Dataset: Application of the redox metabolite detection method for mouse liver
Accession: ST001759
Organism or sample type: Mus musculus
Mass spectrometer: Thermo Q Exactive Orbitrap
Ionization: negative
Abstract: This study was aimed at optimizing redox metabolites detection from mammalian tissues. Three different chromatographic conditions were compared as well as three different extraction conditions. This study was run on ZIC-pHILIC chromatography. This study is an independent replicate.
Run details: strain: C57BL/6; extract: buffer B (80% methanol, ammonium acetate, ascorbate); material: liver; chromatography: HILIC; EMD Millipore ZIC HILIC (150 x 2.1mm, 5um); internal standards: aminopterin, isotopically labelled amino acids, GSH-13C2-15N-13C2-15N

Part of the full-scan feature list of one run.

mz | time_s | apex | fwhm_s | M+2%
153.092 | 381 | 3.1e4 | 30 | -
111.045 | 381 | 2.7e4 | 14 | -
128.997 | 381 | 2.6e4 | 57 | -
242.176 | 381 | 2.1e4 | 11 | -
169.135 | 381 | 2.0e4 | 6 | -
278.953 | 381 | 1.9e4 | 14 | -
139.077 | 381 | 1.9e4 | 8 | -
156.943 | 383 | 4.4e4 | 6 | -
134.973 | 384 | 1.8e4 | 20 | -
151.051 | 384 | 1.8e4 | 6 | -
268.236 | 384 | 1.8e4 | 17 | -
238.889 | 384 | 1.8e4 | 5 | -
93.019 | 386 | 3.2e4 | 8 | -
154.051 | 386 | 2.6e4 | 20 | -
97.030 | 386 | 2.5e4 | 106 | -
394.966 | 387 | 1.2e5 | 5 | -
185.022 | 387 | 4.9e4 | 20 | -
132.868 | 387 | 4.8e4 | 35 | -
96.985 | 387 | 3.9e4 | 35 | -
344.036 | 387 | 3.5e4 | 9 | -
109.041 | 387 | 3.4e4 | 30 | -
221.182 | 387 | 2.6e4 | 6 | -
258.044 | 387 | 2.4e4 | 9 | -
207.051 | 387 | 2.2e4 | 15 | -
267.144 | 387 | 2.0e4 | 14 | -
134.865 | 389 | 2.9e4 | 11 | -
216.099 | 389 | 2.5e4 | 14 | -
165.906 | 389 | 2.0e4 | 18 | -
417.572 | 390 | 1.2e5 | 24 | -
244.906 | 390 | 1.0e5 | 84 | -
221.067 | 390 | 5.8e4 | 17 | -
836.156 | 390 | 5.4e4 | 20 | -
156.943 | 390 | 5.2e4 | 8 | -
228.999 | 390 | 3.1e4 | 21 | -
195.051 | 390 | 2.2e4 | 21 | -
178.934 | 390 | 1.9e4 | 20 | -
149.061 | 390 | 1.9e4 | 15 | -
213.150 | 390 | 1.8e4 | 6 | -
182.010 | 392 | 2.7e4 | 99 | -
174.955 | 392 | 2.3e4 | 32 | -
159.103 | 392 | 2.1e4 | 20 | -
139.999 | 392 | 1.9e4 | 8 | -
242.078 | 393 | 3.4e4 | 17 | -
394.965 | 393 | 1.2e5 | 4 | 10
136.040 | 393 | 4.8e4 | 29 | -
125.900 | 393 | 2.7e4 | 14 | -
321.211 | 393 | 2.6e4 | 6 | -
262.153 | 393 | 2.3e4 | 7 | -
372.066 | 393 | 2.0e4 | 8 | -
96.978 | 395 | 1.1e5 | 17 | -
418.073 | 395 | 4.5e4 | 11 | -
189.088 | 395 | 3.4e4 | 23 | -
156.050 | 395 | 2.3e4 | 17 | -
326.852 | 395 | 2.2e4 | 9 | -
167.038 | 395 | 1.9e4 | 20 | -
156.943 | 396 | 4.9e4 | 6 | -
249.171 | 396 | 2.7e4 | 3 | -
191.108 | 396 | 2.3e4 | 36 | -
260.880 | 396 | 2.2e4 | 15 | -
112.999 | 396 | 2.0e4 | 17 | -
220.936 | 399 | 4.3e4 | 10 | -
162.960 | 401 | 1.1e5 | 29 | -
236.004 | 401 | 6.2e4 | 21 | -
280.903 | 401 | 2.5e4 | 36 | -
268.924 | 401 | 2.1e4 | 24 | -
80.012 | 401 | 2.1e4 | 26 | -
105.989 | 401 | 2.1e4 | 6 | -
257.925 | 401 | 1.9e4 | 8 | -
259.130 | 402 | 6.0e4 | 18 | -
214.022 | 402 | 3.2e4 | 21 | -
156.030 | 402 | 2.1e4 | 18 | -
152.023 | 404 | 5.1e4 | 17 | -
141.056 | 404 | 2.4e4 | 27 | -
206.047 | 404 | 1.9e4 | 15 | -
258.921 | 405 | 5.7e4 | 100 | -
213.001 | 405 | 5.5e4 | 18 | -
197.097 | 405 | 2.1e4 | 9 | -
252.993 | 405 | 2.0e4 | 15 | -
260.929 | 406 | 2.4e4 | 28 | -
173.008 | 407 | 1.2e5 | 23 | -
194.082 | 407 | 3.8e4 | 27 | -
96.009 | 407 | 2.6e4 | 56 | -
94.030 | 407 | 2.2e4 | 24 | -
325.042 | 407 | 2.1e4 | 15 | -
282.911 | 407 | 2.1e4 | 12 | -
192.103 | 407 | 1.9e4 | 15 | -
167.038 | 407 | 1.8e4 | 6 | -
243.062 | 408 | 1.1e5 | 20 | -
108.020 | 408 | 3.2e4 | 21 | -
180.990 | 408 | 2.0e4 | 9 | -
234.932 | 408 | 1.8e4 | 10 | -
185.009 | 410 | 1.2e5 | 6 | -
93.019 | 410 | 3.6e4 | 17 | -
114.020 | 410 | 2.4e4 | 18 | -
248.925 | 410 | 2.2e4 | 23 | -
163.077 | 411 | 1.9e4 | 26 | -
364.982 | 411 | 1.8e4 | 17 | -
360.889 | 413 | 3.0e4 | 44 | -
159.030 | 413 | 2.1e4 | 15 | -
297.917 | 413 | 1.9e4 | 6 | -
211.134 | 414 | 2.7e4 | 36 | -
146.082 | 414 | 2.6e4 | 18 | -
233.030 | 414 | 1.8e4 | 10 | -
320.896 | 416 | 5.9e4 | 67 | -
194.940 | 416 | 3.4e4 | 81 | -
152.996 | 416 | 3.2e4 | 18 | -
212.075 | 416 | 2.0e4 | 8 | -
336.899 | 416 | 2.0e4 | 8 | -
166.051 | 416 | 1.8e4 | 26 | -
394.965 | 417 | 1.2e5 | 3 | -
173.057 | 417 | 8.8e4 | 18 | -
187.098 | 417 | 5.7e4 | 50 | -
298.914 | 417 | 5.6e4 | 68 | -
184.968 | 417 | 4.9e4 | 91 | -
174.955 | 417 | 3.3e4 | 54 | -
294.135 | 417 | 3.0e4 | 15 | -
197.155 | 417 | 2.1e4 | 23 | -
262.153 | 417 | 2.0e4 | 12 | -
366.844 | 417 | 2.0e4 | 3 | -
213.150 | 417 | 2.0e4 | 9 | -
206.950 | 419 | 1.1e5 | 89 | -
294.904 | 419 | 6.2e4 | 75 | -
302.161 | 419 | 3.7e4 | 15 | -
400.869 | 419 | 3.1e4 | 41 | -
157.051 | 419 | 2.5e4 | 134 | -
125.900 | 419 | 2.1e4 | 26 | -
269.212 | 419 | 2.0e4 | 6 | -
141.056 | 419 | 2.0e4 | 8 | -
140.978 | 420 | 1.1e5 | 101 | -
366.080 | 420 | 7.1e4 | 15 | -
133.066 | 420 | 2.5e4 | 39 | -
125.061 | 420 | 2.5e4 | 106 | -
128.997 | 420 | 2.5e4 | 33 | -
221.182 | 420 | 2.5e4 | 5 | -
223.134 | 420 | 2.5e4 | 12 | -
128.072 | 420 | 2.3e4 | 15 | -
167.038 | 422 | 2.3e4 | 17 | -
197.958 | 422 | 2.0e4 | 11 | -
206.911 | 422 | 1.8e4 | 8 | -
137.967 | 423 | 8.5e4 | 20 | -
169.992 | 423 | 5.7e4 | 63 | -
267.073 | 423 | 5.1e4 | 5 | -
182.010 | 423 | 4.6e4 | 6 | -
124.988 | 423 | 4.2e4 | 8 | -
159.066 | 423 | 3.4e4 | 36 | -
277.145 | 423 | 3.2e4 | 18 | -
220.887 | 423 | 2.9e4 | 4 | -
207.012 | 423 | 2.3e4 | 39 | -
236.979 | 423 | 2.3e4 | 7 | -
156.952 | 423 | 2.2e4 | 54 | -
206.047 | 423 | 2.1e4 | 21 | -
159.030 | 423 | 2.0e4 | 18 | -
94.978 | 423 | 2.0e4 | 11 | -
139.015 | 423 | 2.0e4 | 9 | -
108.021 | 423 | 2.0e4 | 6 | -
126.020 | 423 | 1.8e4 | 15 | -
201.077 | 423 | 1.8e4 | 9 | -
96.978 | 425 | 1.0e5 | 9 | -
177.041 | 425 | 8.4e4 | 24 | -
122.086 | 425 | 7.8e4 | 18 | -
310.878 | 425 | 7.3e4 | 42 | -
334.896 | 425 | 5.7e4 | 53 | -
350.871 | 425 | 4.2e4 | 59 | -
312.914 | 425 | 3.6e4 | 45 | -
80.012 | 425 | 2.0e4 | 15 | -
170.997 | 425 | 2.0e4 | 9 | -
123.020 | 425 | 1.8e4 | 33 | -
93.019 | 426 | 3.6e4 | 20 | -
153.092 | 426 | 2.8e4 | 69 | -
321.211 | 426 | 2.0e4 | 6 | -
140.966 | 426 | 1.9e4 | 17 | -
135.945 | 426 | 1.9e4 | 6 | -
173.118 | 426 | 1.8e4 | 6 | -
134.973 | 428 | 2.6e4 | 36 | -
128.997 | 428 | 2.3e4 | 36 | -
139.077 | 428 | 2.2e4 | 12 | -
299.044 | 428 | 2.2e4 | 36 | -
221.118 | 428 | 1.9e4 | 9 | -
392.073 | 429 | 6.7e4 | 17 | -
156.943 | 429 | 7.3e4 | 11 | -
416.843 | 429 | 2.9e4 | 15 | -
83.014 | 429 | 2.2e4 | 17 | -
234.933 | 429 | 1.9e4 | 6 | -
255.089 | 429 | 1.8e4 | 11 | -
285.073 | 429 | 1.8e4 | 21 | -
217.036 | 431 | 6.4e4 | 20 | -
282.084 | 431 | 6.2e4 | 19 | -
280.207 | 431 | 1.9e4 | 18 | -
154.015 | 432 | 3.1e4 | 53 | -
144.976 | 432 | 3.0e4 | 71 | -
192.103 | 432 | 2.2e4 | 9 | -
149.061 | 432 | 2.0e4 | 38 | -
251.165 | 432 | 2.0e4 | 3 | -
431.031 | 432 | 1.9e4 | 12 | -
352.089 | 432 | 1.8e4 | 36 | -
806.137 | 434 | 4.7e4 | 15 | -
410.564 | 434 | 4.0e4 | 8 | -
105.015 | 434 | 2.7e4 | 8 | -
255.110 | 434 | 2.3e4 | 20 | -
225.150 | 434 | 2.1e4 | 5 | -
